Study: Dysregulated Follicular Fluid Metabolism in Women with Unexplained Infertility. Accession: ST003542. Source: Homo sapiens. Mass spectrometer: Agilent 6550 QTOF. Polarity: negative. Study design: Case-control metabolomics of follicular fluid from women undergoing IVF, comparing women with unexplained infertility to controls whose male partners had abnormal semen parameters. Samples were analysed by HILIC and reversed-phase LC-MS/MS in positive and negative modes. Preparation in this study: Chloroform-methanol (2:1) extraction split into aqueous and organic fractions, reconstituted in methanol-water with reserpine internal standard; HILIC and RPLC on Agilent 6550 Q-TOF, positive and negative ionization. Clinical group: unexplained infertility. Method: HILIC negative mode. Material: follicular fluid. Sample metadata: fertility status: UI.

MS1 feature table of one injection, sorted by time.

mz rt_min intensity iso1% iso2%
532.9188 1.82 1.6e3 - -
137.0234 1.82 1.5e3 - -
581.5137 1.82 1.3e3 - -
170.8294 1.92 1.2e3 - -
627.5514 1.99 1.4e3 - -
421.2210 2.09 1.6e3 - -
643.0132 2.09 9.7e2 - -
867.5394 2.17 1.7e3 - -
928.5154 2.17 1.6e3 - -
926.5094 2.17 1.5e3 - -
934.4431 2.17 1.3e3 - -
864.5198 2.17 1.3e3 - -
187.0209 2.17 1.2e3 - -
815.5127 2.17 1.2e3 - -
859.6103 2.17 1.2e3 - -
294.1761 2.17 1.1e3 - -
489.2703 2.17 9.8e2 - -
892.4608 2.25 1.4e3 - -
808.5512 2.32 1.6e3 - -
514.3010 2.32 1.5e3 - -
888.5317 2.32 1.3e3 - -
781.5565 2.32 1.2e3 - -
936.4584 2.32 1.0e3 - -
799.5501 2.41 1.7e3 - -
718.5291 2.41 1.6e3 - -
910.4418 2.41 1.4e3 - -
754.5426 2.41 1.1e3 - -
633.0116 2.41 9.7e2 - -
837.0164 2.41 9.4e2 - -
464.3101 2.48 1.3e3 - -
908.4406 2.48 1.2e3 - -
419.3109 2.56 1.4e3 - -
863.6434 2.56 1.4e3 - -
713.4667 2.56 1.4e3 - -
279.2283 2.56 1.2e3 - -
860.6266 2.56 1.2e3 - -
423.3395 2.56 9.8e2 - -
590.3378 2.63 1.3e3 - -
636.2526 2.63 1.1e3 - -
995.0241 2.63 1.1e3 - -
450.3603 2.63 1.1e3 - -
569.4710 2.72 1.7e3 - -
552.3020 2.72 1.7e3 - -
494.3197 2.72 1.4e3 - -
479.2790 2.72 1.2e3 - -
109.0272 2.72 1.2e3 - -
598.4624 2.79 1.6e3 - -
544.3142 2.79 1.5e3 - -
546.4178 2.79 1.3e3 - -
439.3367 2.79 1.3e3 - -
687.0101 2.79 9.1e2 - -
691.0059 2.79 8.6e2 - -
660.3436 2.96 1.7e3 - -
592.2502 2.96 1.6e3 - -
632.2549 2.96 1.0e3 - -
735.0129 2.96 8.9e2 - -
538.2629 2.96 8.4e2 - -
608.3120 3.05 1.4e3 - -
466.3547 3.05 1.4e3 - -
598.2818 3.05 1.3e3 - -
466.2903 3.05 1.1e3 - -
825.0204 3.05 9.8e2 - -
538.3089 3.05 8.8e2 - -
630.9550 3.14 1.7e3 - -
516.3118 3.14 1.4e3 - -
108.8994 3.14 1.3e3 - -
136.8889 3.14 1.0e3 - -
957.0346 3.14 1.0e3 - -
383.1406 3.23 1.5e3 - -
533.3782 3.23 1.5e3 - -
467.2941 3.23 1.4e3 - -
465.3026 3.23 1.1e3 - -
381.1329 3.23 9.5e2 - -
250.0362 3.32 1.5e3 - -
584.4464 3.32 1.3e3 - -
215.0189 3.32 1.1e3 - -
988.7612 3.32 1.1e3 - -
585.3503 3.32 1.1e3 - -
437.3234 3.39 1.7e3 - -
511.3926 3.39 1.4e3 - -
466.3223 3.39 1.3e3 - -
421.1502 3.39 1.3e3 - -
479.2866 3.39 9.8e2 - -
689.0095 3.39 8.9e2 - -
487.1585 3.47 1.4e3 - -
125.8967 3.47 1.1e3 - -
637.0098 3.47 9.9e2 - -
168.8331 3.47 9.7e2 - -
201.7985 3.47 9.5e2 - -
443.3086 3.54 1.4e3 - -
172.8274 3.54 1.3e3 - -
418.1184 3.54 1.2e3 - -
177.0376 3.54 1.1e3 - -
167.8329 3.54 1.1e3 - -
706.1669 3.54 1.0e3 - -
196.0218 3.61 1.5e3 - -
509.3768 3.61 1.5e3 - -
169.8307 3.61 1.3e3 - -
461.3211 3.61 1.1e3 - -
459.1641 3.61 8.0e2 - -
